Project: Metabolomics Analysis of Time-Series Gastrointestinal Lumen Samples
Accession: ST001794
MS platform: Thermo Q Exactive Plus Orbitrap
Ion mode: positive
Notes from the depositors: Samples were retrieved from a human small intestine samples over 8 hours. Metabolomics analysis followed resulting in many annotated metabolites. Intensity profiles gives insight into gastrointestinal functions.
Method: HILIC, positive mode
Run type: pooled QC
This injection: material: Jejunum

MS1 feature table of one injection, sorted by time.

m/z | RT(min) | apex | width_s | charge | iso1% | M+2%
294.1358 | 1.44 | 2.7e5 | 3 | - | - | -
322.1674 | 1.44 | 8.7e5 | 2 | - | - | -
109.0287 | 1.44 | 5.5e5 | 2 | - | - | -
246.1340 | 1.44 | 5.3e5 | 2 | - | - | -
201.0762 | 1.44 | 4.9e5 | 2 | - | - | -
218.1025 | 1.44 | 4.2e5 | 2 | - | - | -
321.1710 | 1.44 | 2.4e5 | 2 | - | - | -
60.0447 | 1.45 | 8.0e5 | 9 | - | - | -
116.0167 | 1.45 | 4.9e5 | 2 | - | - | -
438.3586 | 1.46 | 4.8e5 | 2 | - | - | -
88.1123 | 1.47 | 8.8e5 | 4 | 1 | 5 | -
252.1579 | 1.47 | 3.6e5 | 2 | - | - | -
451.1027 | 1.47 | 2.9e5 | 2 | - | - | -
184.1702 | 1.47 | 2.9e5 | 2 | - | - | -
412.2449 | 1.48 | 5.4e5 | 2 | - | - | -
457.3030 | 1.48 | 3.0e5 | 2 | - | - | -
74.0966 | 1.49 | 2.1e6 | 4 | - | - | -
214.0303 | 1.49 | 5.2e5 | 5 | - | - | -
110.0601 | 1.49 | 2.5e5 | 1 | - | - | -
277.0861 | 1.50 | 1.8e6 | 2 | 1 | 12 | -
322.1438 | 1.50 | 1.2e6 | 2 | 1 | 13 | -
254.0099 | 1.50 | 7.7e5 | 2 | - | - | -
180.0659 | 1.50 | 5.8e5 | 2 | - | - | -
260.0229 | 1.50 | 5.1e5 | 2 | - | - | -
214.1449 | 1.50 | 4.9e5 | 6 | - | - | -
124.0760 | 1.50 | 4.9e5 | 3 | - | - | -
163.0393 | 1.50 | 4.6e5 | 2 | - | - | -
321.1453 | 1.50 | 2.4e5 | 2 | - | - | -
74.0966 | 1.51 | 1.9e6 | 2 | - | - | -
217.1075 | 1.51 | 1.3e6 | 2 | - | - | -
319.1296 | 1.51 | 1.1e6 | 2 | - | - | -
280.1762 | 1.51 | 1.1e6 | 2 | - | - | -
235.1180 | 1.51 | 8.9e5 | 2 | - | - | -
289.1191 | 1.51 | 8.2e5 | 3 | 1 | 18 | -
266.0811 | 1.51 | 7.6e5 | 2 | - | - | -
252.1449 | 1.51 | 7.4e5 | 2 | - | - | -
347.1608 | 1.51 | 6.0e5 | 2 | - | - | -
170.1543 | 1.51 | 4.6e5 | 2 | - | - | -
449.0757 | 1.51 | 4.4e5 | 1 | - | - | -
173.0813 | 1.51 | 3.6e5 | 1 | - | - | -
448.0918 | 1.51 | 3.4e5 | 1 | - | - | -
169.0976 | 1.51 | 3.2e5 | 2 | - | - | -
302.1030 | 1.51 | 3.0e5 | 1 | - | - | -
135.1171 | 1.51 | 2.6e5 | 3 | - | - | -
599.2872 | 1.51 | 2.5e6 | 1 | 1 | 31 | -
453.3695 | 1.51 | 1.2e6 | 2 | - | - | -
465.3043 | 1.51 | 1.1e6 | 2 | - | - | -
598.2799 | 1.51 | 1.1e6 | 2 | - | - | -
593.3348 | 1.51 | 8.1e5 | 2 | - | - | -
348.2753 | 1.51 | 6.8e5 | 2 | - | - | -
313.1554 | 1.51 | 4.2e5 | 2 | 1 | 32 | -
497.3485 | 1.51 | 3.5e5 | 2 | - | - | -
195.1135 | 1.51 | 3.4e5 | 2 | - | - | -
376.3064 | 1.51 | 2.5e5 | 2 | - | - | -
223.1697 | 1.51 | 2.5e5 | 3 | - | - | -
202.1442 | 1.52 | 2.1e6 | 2 | - | - | -
74.0966 | 1.52 | 2.0e6 | 2 | - | - | -
595.3503 | 1.52 | 9.0e5 | 2 | - | - | -
314.1818 | 1.52 | 4.1e5 | 2 | - | - | -
270.1555 | 1.52 | 4.0e5 | 2 | - | - | -
226.1291 | 1.52 | 3.7e5 | 2 | - | - | -
315.1346 | 1.52 | 3.0e5 | 3 | - | - | -
156.1386 | 1.52 | 2.5e5 | 3 | - | - | -
333.1453 | 1.53 | 1.5e6 | 3 | 1 | 18 | -
597.3660 | 1.53 | 1.3e6 | 1 | - | - | -
301.1191 | 1.53 | 1.1e6 | 3 | 1 | 18 | -
191.0918 | 1.53 | 3.9e5 | 2 | - | - | -
425.3383 | 1.53 | 3.8e5 | 2 | - | - | -
128.1072 | 1.53 | 2.9e5 | 1 | - | - | -
180.1024 | 1.53 | 2.4e5 | 3 | - | - | -
349.1403 | 1.53 | 2.4e5 | 2 | - | - | -
142.1230 | 1.54 | 1.8e6 | 2 | - | - | -
144.1023 | 1.54 | 1.6e6 | 1 | - | - | -
124.1124 | 1.54 | 8.1e5 | 1 | - | - | -
153.0914 | 1.54 | 5.2e5 | 2 | - | - | -
125.0964 | 1.54 | 4.9e5 | 2 | - | - | -
152.1074 | 1.54 | 4.8e5 | 2 | - | - | -
126.0917 | 1.54 | 4.6e5 | 3 | - | - | -
107.0858 | 1.54 | 3.8e5 | 2 | - | - | -
335.1608 | 1.54 | 2.8e5 | 2 | - | - | -
303.1712 | 1.54 | 2.8e5 | 3 | - | - | -
236.0924 | 1.54 | 2.4e5 | 2 | - | - | -
299.1398 | 1.54 | 1.1e6 | 2 | 1 | 17 | -
210.1105 | 1.54 | 7.9e5 | 2 | - | - | -
331.1660 | 1.54 | 2.8e5 | 3 | - | - | -
330.1580 | 1.54 | 2.5e5 | 2 | - | - | -
102.1279 | 1.55 | 1.5e6 | 12 | - | - | -
88.1123 | 1.55 | 1.0e6 | 6 | - | - | -
378.2032 | 1.55 | 4.6e5 | 3 | - | - | -
198.1772 | 1.55 | 2.5e5 | 12 | - | - | -
60.0447 | 1.56 | 1.2e6 | 5 | 1 | 6 | -
397.3071 | 1.56 | 5.0e5 | 2 | 1 | 33 | -
245.0885 | 1.56 | 5.0e5 | 2 | - | - | -
214.1182 | 1.57 | 2.5e6 | 2 | - | - | -
152.0346 | 1.57 | 1.6e6 | 2 | - | - | -
186.0878 | 1.57 | 1.3e6 | 2 | - | - | -
109.0286 | 1.57 | 2.7e5 | 2 | - | - | -
92.0371 | 1.57 | 2.7e5 | 11 | - | - | -
86.0602 | 1.58 | 1.1e6 | 2 | - | - | -
97.0399 | 1.58 | 7.5e5 | 2 | - | - | -
